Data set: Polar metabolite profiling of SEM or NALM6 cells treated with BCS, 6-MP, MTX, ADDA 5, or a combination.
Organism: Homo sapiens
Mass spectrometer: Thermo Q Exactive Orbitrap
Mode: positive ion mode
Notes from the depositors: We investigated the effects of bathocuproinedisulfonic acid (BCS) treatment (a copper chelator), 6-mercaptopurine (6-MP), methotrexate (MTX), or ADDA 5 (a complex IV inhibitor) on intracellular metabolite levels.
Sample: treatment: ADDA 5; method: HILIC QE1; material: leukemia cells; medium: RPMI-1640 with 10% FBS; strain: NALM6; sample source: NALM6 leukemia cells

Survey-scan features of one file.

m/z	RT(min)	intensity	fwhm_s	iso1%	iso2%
370.273	2.25	5.2e8	14	27	4
432.279	2.25	1.3e6	10	-	-
237.169	2.25	9.9e5	8	-	-
476.306	2.25	9.6e5	10	-	-
386.268	2.28	4.2e6	13	28	-
370.249	2.28	3.2e6	14	20	-
460.081	2.28	2.2e6	6	-	-
388.254	2.28	2.0e6	6	-	-
432.085	2.28	2.0e6	8	20	-
222.031	2.28	1.9e6	8	-	-
198.148	2.28	1.6e6	6	-	-
343.295	2.28	1.1e6	8	21	-
216.195	2.28	9.1e5	10	-	-
447.096	2.28	7.5e5	6	-	-
368.258	2.30	9.5e6	18	23	37
336.064	2.30	6.1e6	13	-	-
344.227	2.30	4.9e6	6	-	-
300.201	2.30	4.1e6	5	14	9
283.174	2.30	3.5e6	5	-	-
398.047	2.30	3.3e6	6	-	-
431.036	2.30	2.0e6	5	20	-
193.143	2.30	1.0e6	8	-	-
327.200	2.30	9.6e5	5	-	-
370.304	2.30	9.6e5	13	-	-
350.079	2.30	8.1e5	6	-	-
453.343	2.30	8.0e5	6	-	-
125.090	2.33	1.5e7	10	-	-
124.091	2.33	1.8e6	21	-	-
289.066	2.33	8.1e5	14	-	-
239.148	2.41	4.2e6	13	9	-
211.045	2.41	8.7e5	14	-	-
256.175	2.41	8.0e5	13	-	-
239.066	2.44	1.0e8	13	11	1
195.076	2.44	7.4e6	14	8	-
325.102	2.44	2.5e6	11	19	-
238.082	2.44	2.0e6	10	11	-
212.095	2.44	1.5e6	19	9	-
133.076	2.44	1.4e6	14	-	-
283.029	2.44	1.3e6	18	-	-
177.065	2.44	1.2e6	14	-	-
366.075	2.46	1.6e7	21	17	4
167.081	2.46	1.4e7	6	-	-
388.057	2.46	2.2e6	14	-	-
250.118	2.46	1.1e6	21	-	-
196.096	2.46	8.8e5	13	-	-
151.086	2.46	8.3e5	16	-	-
192.159	2.49	6.3e6	18	10	-
125.084	2.54	1.8e6	13	-	-
124.090	2.54	1.4e6	6	-	-
137.071	2.57	1.2e7	13	7	-
195.122	2.57	4.4e6	18	-	-
294.054	2.57	4.1e6	19	14	-
355.113	2.57	2.5e6	14	15	-
377.095	2.60	1.2e6	13	18	-
167.081	2.65	2.9e8	10	8	-
114.091	2.65	2.3e6	13	10	-
149.071	2.68	3.1e7	11	8	-
121.076	2.68	1.2e7	11	7	-
269.099	2.68	4.8e6	40	18	-
136.063	2.68	3.5e6	10	7	-
74.096	2.68	3.4e6	39	-	-
125.071	2.68	3.1e6	13	9	-
212.055	2.68	2.5e6	24	-	-
118.086	2.68	2.5e6	46	-	-
227.066	2.68	2.5e6	8	7	-
341.141	2.68	2.4e6	10	18	-
167.073	2.68	2.3e6	11	-	-
190.097	2.68	2.1e6	11	9	-
168.078	2.68	1.9e6	10	7	-
396.085	2.68	1.8e6	26	-	-
417.020	2.68	1.7e6	21	25	12
120.068	2.68	1.6e6	11	-	-
167.090	2.68	1.5e6	6	-	-
547.058	2.68	1.5e6	27	-	-
251.102	2.68	1.5e6	14	-	-
217.081	2.68	1.4e6	10	-	-
183.076	2.68	1.1e6	21	-	-
208.133	2.68	1.0e6	11	-	-
279.097	2.68	1.0e6	18	-	-
340.113	2.68	9.1e5	43	-	-
100.063	2.73	2.4e6	6	-	-
151.096	2.76	2.0e6	14	-	-
298.096	2.78	4.7e6	14	11	6
169.097	2.78	1.6e6	18	13	-
138.091	2.78	8.6e5	14	-	-
355.005	2.81	2.7e6	19	14	8
197.092	2.84	2.7e6	19	9	-
470.032	2.84	9.1e5	34	-	-
225.086	2.84	8.4e5	14	-	-
155.081	2.87	2.1e7	6	10	-
95.060	2.92	2.7e6	10	-	-
111.055	2.92	1.2e6	11	-	-
79.021	2.94	1.3e7	5	-	-
243.097	2.94	1.6e6	18	11	-
125.090	2.97	1.2e7	45	-	-
79.021	3.02	4.2e7	10	4	8
313.102	3.05	5.3e6	16	14	-
466.907	3.05	4.2e6	24	17	19
279.058	3.05	2.0e6	21	12	-
878.876	3.05	1.5e6	19	34	27
482.905	3.05	1.3e6	22	18	-
232.081	3.05	1.0e6	18	-	-
325.102	3.05	7.4e5	22	-	-
124.087	3.08	2.6e8	19	-	-
79.021	3.08	6.1e7	10	2	5
123.055	3.08	4.2e6	13	6	-
125.084	3.08	2.7e6	13	-	-
100.063	3.08	1.8e6	6	-	-
99.079	3.08	1.8e6	19	-	-
85.039	3.08	1.2e6	6	-	-
153.077	3.08	9.5e5	19	-	-
179.092	3.08	7.5e5	19	-	-
450.933	3.16	7.9e6	21	17	14
83.060	3.16	3.5e6	16	4	-
335.105	3.16	3.3e6	32	20	-
232.154	3.16	2.8e6	14	13	-
873.921	3.16	1.5e6	17	43	29
353.116	3.16	1.2e6	35	15	-
382.070	3.16	9.2e5	25	15	-
168.065	3.16	8.3e5	16	-	-
149.071	3.18	5.1e6	6	-	-
477.949	3.18	5.0e6	38	17	16
195.076	3.18	1.5e6	40	12	-
257.076	3.21	5.1e7	40	11	-
213.086	3.21	2.8e6	40	11	-
123.079	3.21	1.8e6	13	-	-
82.052	3.21	7.3e5	14	-	-
167.081	3.24	2.0e7	10	9	1
446.980	3.24	1.3e7	44	-	-
220.117	3.24	4.8e6	57	10	-
74.096	3.24	1.9e6	32	-	-
121.076	3.24	1.6e6	18	9	-
139.086	3.24	9.4e5	14	-	-
185.092	3.26	1.6e8	16	9	-
186.089	3.26	1.1e6	16	-	-
125.084	3.29	1.6e6	14	-	-
185.083	3.29	1.3e6	16	-	-
167.081	3.34	2.0e7	10	-	-
149.071	3.34	9.0e6	10	9	-
410.940	3.34	1.6e6	45	-	-
120.068	3.34	1.3e6	17	-	-
185.101	3.34	1.0e6	16	-	-
185.100	3.34	8.0e5	16	-	-
187.096	3.34	7.7e5	14	-	-
185.085	3.37	8.9e5	6	-	-
445.977	3.45	7.7e7	44	-	-
447.972	3.45	9.3e6	44	18	-
170.081	3.45	4.6e6	11	8	-
142.050	3.45	2.7e6	13	9	-
814.932	3.45	2.5e6	83	-	-
438.059	3.45	2.1e6	45	-	-
253.104	3.45	1.9e6	142	-	-
359.108	3.45	1.1e6	13	18	-
380.167	3.45	1.0e6	56	-	-
152.070	3.45	8.5e5	13	-	-
115.039	3.45	8.2e5	16	-	-
166.097	3.45	7.9e5	40	-	-
113.071	3.48	1.1e8	8	5	-
343.113	3.48	8.2e6	22	14	2
95.060	3.48	4.7e6	10	6	-
114.068	3.48	7.7e5	13	-	-
124.082	3.53	1.5e6	13	-	-
124.083	3.53	1.4e6	6	-	-
113.071	3.55	8.6e7	6	-	-
174.076	3.55	1.6e6	32	8	-
171.076	3.55	1.3e6	19	10	-
215.102	3.58	1.4e7	24	11	-
127.086	3.58	1.2e6	21	-	-
168.065	3.58	1.0e6	16	11	-
131.034	3.58	7.7e5	11	-	-
180.086	3.69	2.7e6	24	8	-
301.102	3.69	2.5e6	19	14	-
815.935	3.71	7.9e5	81	-	-
232.081	3.74	4.7e6	14	11	-
172.060	3.74	3.1e6	16	8	-
136.061	3.74	2.8e6	5	-	-
304.299	3.74	1.1e6	27	23	-
129.104	3.77	2.7e6	8	-	-
74.096	3.85	1.1e6	49	-	-
143.081	3.87	1.2e7	16	6	-
104.070	3.87	9.6e5	10	-	-
125.090	3.90	1.5e7	35	2	-
98.071	3.90	1.3e7	6	-	-
99.079	3.90	2.5e6	6	-	-
125.084	3.90	2.4e6	8	5	-
123.079	3.90	2.2e6	14	-	-
124.082	3.90	1.4e6	11	-	-
81.045	3.90	1.2e6	30	-	-
124.090	3.90	1.2e6	27	-	-
140.081	3.90	1.0e6	10	-	-
153.077	3.90	8.7e5	16	-	-
139.074	3.90	7.5e5	10	-	-
136.061	3.93	3.3e7	14	5	-
284.069	3.95	9.0e5	84	-	-
176.113	3.98	1.4e7	30	-	-
129.104	3.98	6.6e6	27	-	-
166.086	3.98	6.4e6	30	10	-
120.080	3.98	5.4e6	29	10	-
125.084	3.98	2.0e6	16	-	-
124.091	3.98	1.7e6	19	-	-
